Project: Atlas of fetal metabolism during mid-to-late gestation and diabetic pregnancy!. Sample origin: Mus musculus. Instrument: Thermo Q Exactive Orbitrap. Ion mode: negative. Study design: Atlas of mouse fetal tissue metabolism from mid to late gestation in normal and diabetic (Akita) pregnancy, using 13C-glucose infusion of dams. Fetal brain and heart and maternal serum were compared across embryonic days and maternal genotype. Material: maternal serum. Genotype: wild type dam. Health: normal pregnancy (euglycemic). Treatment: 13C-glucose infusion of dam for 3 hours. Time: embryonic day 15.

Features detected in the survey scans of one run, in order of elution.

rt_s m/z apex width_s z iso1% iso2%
722 260.909 2.1e4 69 - - -
722 325.161 1.9e4 27 - - -
722 344.062 1.9e4 30 - - -
722 428.995 1.9e4 27 - - -
722 587.235 1.8e4 24 - - -
722 196.893 1.7e4 34 - - -
722 574.068 1.7e4 20 - - -
722 595.093 1.6e4 27 - - -
722 285.092 1.6e4 17 - - -
722 553.101 1.5e4 24 - - -
722 374.133 1.5e4 30 - - -
722 285.015 1.5e4 24 - - -
722 203.055 1.5e4 17 - - -
722 188.092 1.5e4 193 - - -
722 156.065 1.4e4 309 - - -
722 195.050 1.3e4 151 - - -
722 297.152 1.2e4 59 - - -
725 241.085 1.3e5 30 - - -
725 182.989 1.2e5 41 - - -
725 345.058 8.4e4 27 1 13 -
725 146.094 7.5e4 27 - - -
725 334.140 6.9e4 30 - - -
725 145.103 6.4e4 24 - - -
725 306.075 5.7e4 168 - - -
725 278.919 5.1e4 55 - - -
725 195.904 4.3e4 70 - - -
725 191.046 4.1e4 44 1 24 -
725 476.143 3.5e4 30 - - -
725 145.122 3.3e4 27 - - -
725 327.048 2.6e4 30 - - -
725 145.104 2.5e4 40 - - -
725 524.983 2.5e4 30 - - -
725 182.998 2.4e4 37 - - -
725 252.923 2.4e4 66 - - -
725 466.999 2.2e4 37 - - -
725 504.984 1.8e4 27 - - -
725 545.247 1.7e4 17 - - -
725 293.078 1.3e4 17 - - -
725 141.065 1.3e4 30 - - -
725 429.158 1.3e4 20 - - -
725 237.090 1.2e4 288 - - -
729 319.062 4.3e5 30 - - -
729 183.029 1.1e5 68 - - -
729 145.117 1.1e5 24 - - -
729 182.938 9.5e4 37 - - -
729 320.061 4.1e4 34 - - -
729 185.026 3.7e4 96 - - -
729 118.049 3.3e4 263 - - -
729 120.011 3.3e4 281 - - -
729 356.897 3.1e4 65 - - -
729 349.030 3.1e4 34 - - -
729 272.882 3.1e4 158 - - -
729 245.022 3.1e4 27 - - -
729 145.120 2.5e4 27 - - -
729 381.201 2.0e4 249 - - -
729 351.018 1.8e4 30 - - -
729 126.054 1.6e4 319 - - -
729 192.910 1.4e4 74 - - -
732 194.904 2.7e5 77 - - -
732 223.087 4.8e4 40 - - -
732 182.930 3.7e4 20 - - -
732 190.990 3.5e4 54 - - -
732 389.022 2.4e4 34 - - -
732 338.885 2.2e4 62 - - -
732 367.040 2.0e4 30 - - -
732 316.888 1.3e4 99 - - -
732 196.902 1.2e4 67 - - -
735 182.987 1.0e5 95 - - -
735 301.064 1.8e4 40 - - -
735 260.917 1.3e4 48 - - -
735 379.041 1.3e4 30 - - -
735 146.044 1.2e4 285 - - -
739 272.991 1.9e4 33 - - -
739 226.107 1.3e4 103 - - -
742 363.172 7.1e4 30 - - -
742 319.209 4.2e4 30 - - -
742 461.149 2.5e4 17 - - -
742 447.154 1.9e4 37 - - -
742 439.167 1.8e4 30 - - -
742 357.164 1.7e4 23 - - -
742 619.128 1.4e4 23 - - -
742 379.146 1.2e4 20 - - -
745 341.190 2.5e5 33 1 14 -
745 173.126 7.7e4 26 - - -
745 493.319 3.5e4 23 - - -
745 537.283 2.2e4 23 - - -
745 453.029 1.9e4 33 - - -
745 391.039 1.6e4 40 - - -
745 475.012 1.4e4 43 - - -
748 271.080 2.1e5 37 1 8 -
748 293.062 1.7e5 40 1 10 -
748 94.991 1.1e5 23 - - -
748 173.164 9.1e4 16 - - -
748 467.173 7.3e4 26 1 16 -
748 173.094 5.8e4 20 - - -
748 173.111 5.6e4 30 - - -
748 667.431 5.3e4 20 1 37 -
748 362.146 4.5e4 40 - - -
748 315.044 4.4e4 40 - - -
748 489.155 3.2e4 26 - - -
748 641.285 2.6e4 20 - - -
748 173.091 2.3e4 20 - - -
748 309.036 1.9e4 33 - - -
748 173.115 1.7e4 43 - - -
748 176.113 1.5e4 23 - - -
752 521.325 4.1e5 20 1 25 5
752 391.178 1.6e5 26 1 15 -
752 174.100 1.3e5 26 1 13 -
752 543.307 1.2e5 20 1 25 -
752 178.058 1.2e5 37 1 9 -
752 384.191 1.2e5 33 1 16 -
752 445.191 1.1e5 23 1 16 -
752 373.064 8.4e4 33 1 13 -
752 695.436 8.4e4 20 1 34 -
752 211.059 7.7e4 37 - - -
752 156.076 7.4e4 30 - - -
752 565.289 6.9e4 23 1 21 -
752 385.170 5.5e4 23 - - -
752 619.302 4.7e4 23 - - -
752 717.418 4.0e4 13 1 31 -
752 558.301 3.5e4 23 - - -
752 251.093 3.3e4 33 - - -
752 583.325 2.5e4 16 - - -
752 739.400 2.3e4 13 - - -
752 485.024 2.2e4 40 - - -
752 580.283 2.1e4 23 - - -
752 372.068 1.9e4 37 - - -
752 317.023 1.8e4 60 - - -
752 629.124 1.8e4 20 - - -
752 587.271 1.7e4 16 - - -
752 529.165 1.7e4 20 - - -
752 387.112 1.5e4 37 - - -
752 547.175 1.5e4 20 - - -
752 329.070 1.5e4 33 - - -
752 435.167 1.5e4 23 - - -
752 196.082 1.5e4 30 - - -
752 433.173 1.5e4 13 - - -
752 663.265 1.4e4 13 - - -
752 433.030 1.3e4 26 - - -
755 182.936 1.3e5 98 - - -
755 257.086 1.1e5 37 1 10 -
755 173.078 9.9e4 30 - - -
755 173.042 8.3e4 23 - - -
755 173.096 6.0e4 26 - - -
755 355.054 5.0e4 33 - - -
755 138.986 4.6e4 147 - - -
755 475.160 3.1e4 30 - - -
755 184.894 2.9e4 57 - - -
755 407.151 2.5e4 23 - - -
755 251.052 2.4e4 37 - - -
755 94.954 2.3e4 235 - - -
755 273.060 2.1e4 37 - - -
755 476.994 1.7e4 53 - - -
755 337.026 1.6e4 64 - - -
755 241.001 1.5e4 23 - - -
755 569.157 1.5e4 20 - - -
755 354.057 1.2e4 30 - - -
758 235.078 1.7e5 40 1 8 -
758 182.898 1.2e5 47 - - -
758 279.067 1.0e5 40 1 10 -
758 183.026 8.4e4 10 - - -
758 173.161 5.9e4 16 - - -
758 451.041 5.7e4 40 - - -
758 455.013 3.4e4 40 - - -
758 182.979 3.0e4 20 - - -
758 295.041 2.8e4 40 - - -
758 173.118 2.4e4 23 - - -
758 395.046 2.3e4 37 - - -
758 94.969 2.2e4 109 - - -
758 173.133 1.9e4 20 - - -
758 407.047 1.8e4 44 - - -
758 173.087 1.7e4 20 - - -
758 450.045 1.6e4 33 - - -
758 313.098 1.4e4 26 - - -
758 321.084 1.3e4 33 - - -
762 182.955 9.7e4 287 - - -
762 301.049 7.6e4 50 - - -
762 377.036 3.0e4 40 - - -
762 184.952 3.0e4 119 - - -
762 182.944 2.6e4 30 - - -
762 104.998 2.0e4 172 - - -
762 887.303 1.9e4 24 2 96 -
762 191.011 1.5e4 27 - - -
765 417.028 1.7e4 37 - - -
765 200.950 1.4e4 136 - - -
768 183.028 1.4e5 47 - - -
768 185.026 4.4e4 47 - - -
768 535.341 1.8e4 13 - - -
772 383.212 5.3e4 24 - - -
772 361.230 4.7e4 24 - - -
772 317.872 2.1e4 30 - - -
772 184.968 2.1e4 34 - - -
772 405.194 1.5e4 24 - - -
775 196.974 2.3e4 24 - - -
775 355.206 1.8e4 17 - - -
775 398.206 1.5e4 24 - - -
779 209.100 1.5e5 30 1 7 -
779 112.936 1.4e5 24 - - -
779 220.935 1.1e5 153 - - -
779 182.938 7.6e4 20 - - -
